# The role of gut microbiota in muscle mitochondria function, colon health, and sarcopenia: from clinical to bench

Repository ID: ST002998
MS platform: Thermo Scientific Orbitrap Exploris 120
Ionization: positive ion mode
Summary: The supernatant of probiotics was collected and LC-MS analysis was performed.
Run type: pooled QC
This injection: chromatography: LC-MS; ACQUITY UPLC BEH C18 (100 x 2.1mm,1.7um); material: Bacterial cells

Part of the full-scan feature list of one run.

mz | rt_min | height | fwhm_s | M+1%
630.1 | 1.11 | 1.2e6 | 14 | -
820.5 | 1.11 | 1.2e6 | 18 | -
612.4 | 1.11 | 1.0e6 | 11 | -
910.1 | 1.11 | 9.6e5 | 10 | -
932.1 | 1.11 | 7.8e5 | 7 | -
907.6 | 1.11 | 7.3e5 | 3 | 88
73.4 | 1.11 | 5.9e5 | 6 | -
918.1 | 1.11 | 5.7e5 | 5 | -
800.0 | 1.11 | 5.4e5 | 13 | -
886.6 | 1.11 | 5.2e5 | 8 | -
229.1 | 1.12 | 2.1e6 | 5 | -
636.1 | 1.12 | 1.8e6 | 14 | -
644.4 | 1.12 | 1.4e6 | 13 | -
205.2 | 1.12 | 1.0e6 | 5 | -
390.7 | 1.12 | 9.6e5 | 14 | -
75.1 | 1.12 | 5.5e5 | 13 | -
313.2 | 1.13 | 4.4e6 | 6 | 15
152.1 | 1.13 | 2.9e6 | 4 | -
167.1 | 1.13 | 2.7e6 | 4 | -
636.8 | 1.13 | 1.8e6 | 15 | -
218.1 | 1.13 | 1.6e6 | 13 | -
137.0 | 1.13 | 1.6e6 | 5 | -
119.1 | 1.13 | 1.6e6 | 4 | -
631.8 | 1.13 | 1.3e6 | 9 | -
874.1 | 1.13 | 9.2e5 | 9 | -
341.2 | 1.13 | 7.8e5 | 7 | -
600.4 | 1.13 | 7.7e5 | 3 | -
101.6 | 1.13 | 6.9e5 | 6 | -
583.4 | 1.13 | 6.7e5 | 3 | -
90.1 | 1.13 | 6.1e5 | 9 | -
896.1 | 1.13 | 5.3e5 | 3 | -
298.2 | 1.13 | 5.1e5 | 17 | -
650.4 | 1.14 | 2.2e6 | 11 | -
945.6 | 1.14 | 2.2e6 | 18 | 45
234.1 | 1.14 | 2.0e6 | 4 | -
935.6 | 1.14 | 1.5e6 | 6 | -
936.1 | 1.14 | 1.3e6 | 3 | -
622.4 | 1.14 | 1.1e6 | 6 | -
966.6 | 1.14 | 1.1e6 | 27 | -
972.6 | 1.14 | 1.1e6 | 13 | 60
807.5 | 1.14 | 7.2e5 | 5 | -
931.0 | 1.14 | 6.8e5 | 7 | -
120.1 | 1.14 | 6.6e5 | 7 | -
755.0 | 1.14 | 6.5e5 | 6 | -
849.6 | 1.14 | 6.3e5 | 7 | -
380.3 | 1.14 | 6.2e5 | 4 | -
805.0 | 1.14 | 5.5e5 | 4 | -
931.1 | 1.14 | 5.5e5 | 10 | -
655.8 | 1.14 | 5.3e5 | 13 | -
511.3 | 1.14 | 5.3e5 | 7 | -
414.8 | 1.16 | 2.1e6 | 11 | -
945.1 | 1.16 | 1.5e6 | 16 | -
1004.2 | 1.16 | 1.2e6 | 9 | -
891.6 | 1.16 | 1.2e6 | 5 | -
468.3 | 1.16 | 1.2e6 | 7 | -
144.1 | 1.16 | 1.1e6 | 8 | -
968.1 | 1.16 | 1.1e6 | 9 | -
821.0 | 1.16 | 1.1e6 | 20 | 57
950.6 | 1.16 | 9.1e5 | 14 | -
627.1 | 1.16 | 9.1e5 | 10 | -
777.0 | 1.16 | 7.0e5 | 12 | -
640.4 | 1.16 | 6.8e5 | 6 | -
384.2 | 1.16 | 6.6e5 | 9 | -
844.5 | 1.16 | 6.3e5 | 7 | -
125.1 | 1.16 | 6.1e5 | 4 | -
945.3 | 1.16 | 6.0e5 | 12 | -
591.7 | 1.16 | 6.0e5 | 11 | -
654.8 | 1.16 | 5.9e5 | 7 | -
607.7 | 1.16 | 4.9e5 | 8 | -
592.7 | 1.16 | 4.6e5 | 9 | -
190.1 | 1.17 | 6.0e6 | 9 | -
659.4 | 1.17 | 2.2e6 | 9 | -
651.1 | 1.17 | 2.2e6 | 15 | 27
456.8 | 1.17 | 2.1e6 | 10 | -
150.1 | 1.17 | 2.1e6 | 7 | -
650.8 | 1.17 | 1.8e6 | 13 | -
644.8 | 1.17 | 1.7e6 | 9 | -
666.1 | 1.17 | 1.5e6 | 9 | -
651.8 | 1.17 | 1.3e6 | 13 | -
479.3 | 1.17 | 1.3e6 | 9 | -
982.6 | 1.17 | 1.0e6 | 7 | -
738.4 | 1.17 | 9.8e5 | 10 | -
415.3 | 1.17 | 8.7e5 | 5 | -
931.6 | 1.17 | 8.2e5 | 8 | -
71.7 | 1.17 | 6.4e5 | 9 | -
973.1 | 1.17 | 6.1e5 | 5 | -
279.1 | 1.17 | 5.8e5 | 5 | -
627.7 | 1.17 | 5.0e5 | 5 | -
912.5 | 1.18 | 6.9e6 | 15 | -
828.5 | 1.18 | 6.8e6 | 11 | -
315.1 | 1.18 | 3.3e6 | 6 | 17
635.7 | 1.18 | 2.2e6 | 14 | -
673.8 | 1.18 | 1.4e6 | 16 | -
960.6 | 1.18 | 1.2e6 | 19 | -
206.0 | 1.18 | 1.1e6 | 5 | -
799.0 | 1.18 | 1.1e6 | 19 | -
641.8 | 1.18 | 1.1e6 | 13 | -
929.6 | 1.18 | 8.3e5 | 6 | -
612.7 | 1.18 | 8.1e5 | 17 | -
425.8 | 1.18 | 8.0e5 | 8 | -
799.5 | 1.18 | 7.8e5 | 11 | -
603.1 | 1.18 | 6.7e5 | 7 | -
930.0 | 1.18 | 6.5e5 | 13 | -
804.5 | 1.18 | 6.3e5 | 9 | -
929.1 | 1.18 | 6.2e5 | 6 | -
909.1 | 1.18 | 6.1e5 | 9 | -
337.1 | 1.18 | 5.7e5 | 6 | -
603.4 | 1.18 | 5.5e5 | 9 | -
334.1 | 1.18 | 5.4e5 | 6 | -
626.4 | 1.18 | 5.0e5 | 12 | -
930.3 | 1.19 | 8.9e5 | 7 | -
642.1 | 1.20 | 8.3e5 | 11 | -
866.5 | 1.20 | 6.9e5 | 9 | -
754.5 | 1.20 | 6.8e5 | 8 | -
661.8 | 1.20 | 6.2e5 | 7 | -
941.6 | 1.20 | 6.0e5 | 11 | -
670.4 | 1.20 | 4.9e5 | 5 | -
267.1 | 1.21 | 2.4e6 | 6 | -
902.1 | 1.21 | 1.8e6 | 9 | -
617.7 | 1.21 | 9.4e5 | 15 | -
637.1 | 1.21 | 8.9e5 | 14 | -
979.6 | 1.21 | 8.7e5 | 7 | -
209.1 | 1.21 | 8.7e5 | 5 | -
655.4 | 1.21 | 6.0e5 | 5 | -
228.2 | 1.21 | 5.6e5 | 7 | -
615.4 | 1.21 | 5.1e5 | 5 | -
226.1 | 1.22 | 5.1e6 | 5 | -
377.2 | 1.22 | 4.5e6 | 10 | -
378.2 | 1.22 | 2.3e6 | 11 | -
377.7 | 1.22 | 1.7e6 | 9 | -
607.1 | 1.22 | 1.1e6 | 7 | -
475.7 | 1.22 | 9.2e5 | 6 | -
180.1 | 1.22 | 6.8e5 | 13 | -
777.5 | 1.22 | 6.0e5 | 8 | -
618.1 | 1.22 | 5.2e5 | 14 | -
369.2 | 1.22 | 4.9e5 | 4 | -
689.8 | 1.23 | 6.1e6 | 11 | -
651.4 | 1.23 | 2.1e6 | 14 | -
358.3 | 1.23 | 1.9e6 | 11 | -
661.1 | 1.23 | 1.8e6 | 7 | -
646.4 | 1.23 | 1.8e6 | 9 | -
659.1 | 1.23 | 1.8e6 | 12 | -
674.1 | 1.23 | 1.6e6 | 6 | -
924.1 | 1.23 | 1.3e6 | 12 | -
368.7 | 1.23 | 9.4e5 | 13 | -
627.4 | 1.23 | 9.3e5 | 10 | -
275.1 | 1.23 | 7.7e5 | 6 | -
489.3 | 1.23 | 7.7e5 | 4 | -
953.6 | 1.23 | 7.3e5 | 18 | -
244.1 | 1.23 | 7.0e5 | 9 | -
906.6 | 1.23 | 5.9e5 | 9 | -
994.6 | 1.23 | 5.9e5 | 15 | -
375.1 | 1.23 | 5.6e5 | 7 | -
75.0 | 1.23 | 5.6e5 | 16 | -
71.7 | 1.23 | 5.3e5 | 8 | -
588.7 | 1.23 | 5.3e5 | 10 | -
613.1 | 1.23 | 4.6e5 | 6 | -
161.1 | 1.23 | 4.6e5 | 9 | -
660.8 | 1.24 | 4.2e6 | 19 | -
89.1 | 1.24 | 3.8e6 | 3 | -
665.8 | 1.24 | 1.8e6 | 13 | -
181.1 | 1.24 | 1.8e6 | 7 | -
901.1 | 1.24 | 1.5e6 | 5 | -
944.6 | 1.24 | 1.4e6 | 19 | -
946.1 | 1.24 | 1.2e6 | 17 | -
239.1 | 1.24 | 1.1e6 | 9 | -
666.4 | 1.24 | 8.4e5 | 11 | -
319.1 | 1.24 | 8.0e5 | 3 | -
930.6 | 1.24 | 7.5e5 | 11 | -
615.1 | 1.24 | 7.4e5 | 8 | -
939.1 | 1.24 | 7.3e5 | 6 | -
980.1 | 1.24 | 7.1e5 | 4 | -
497.8 | 1.24 | 6.4e5 | 3 | -
376.2 | 1.24 | 5.9e5 | 11 | -
801.5 | 1.24 | 5.8e5 | 4 | -
459.3 | 1.24 | 4.8e5 | 5 | -
929.2 | 1.24 | 4.6e5 | 11 | -
888.1 | 1.26 | 1.2e6 | 25 | -
166.1 | 1.27 | 1.7e6 | 9 | -
126.1 | 1.27 | 1.4e6 | 6 | -
238.1 | 1.28 | 5.5e6 | 7 | -
690.1 | 1.28 | 2.1e6 | 13 | -
501.3 | 1.28 | 1.1e6 | 7 | -
665.4 | 1.28 | 1.1e6 | 15 | -
632.4 | 1.28 | 6.8e5 | 7 | -
995.1 | 1.28 | 5.3e5 | 9 | -
501.8 | 1.28 | 4.7e5 | 4 | -
872.5 | 1.29 | 5.1e6 | 8 | -
1003.2 | 1.29 | 4.9e6 | 28 | -
186.1 | 1.29 | 3.5e6 | 11 | 10
259.1 | 1.29 | 1.7e6 | 3 | -
922.6 | 1.29 | 1.6e6 | 12 | -
939.6 | 1.29 | 8.1e5 | 9 | -
478.8 | 1.29 | 7.9e5 | 15 | -
291.1 | 1.29 | 7.5e5 | 5 | -
553.3 | 1.29 | 6.4e5 | 17 | -
656.8 | 1.29 | 6.4e5 | 11 | -
973.1 | 1.29 | 6.2e5 | 5 | 51
1017.2 | 1.29 | 5.4e5 | 5 | -
197.1 | 1.29 | 5.1e5 | 14 | -
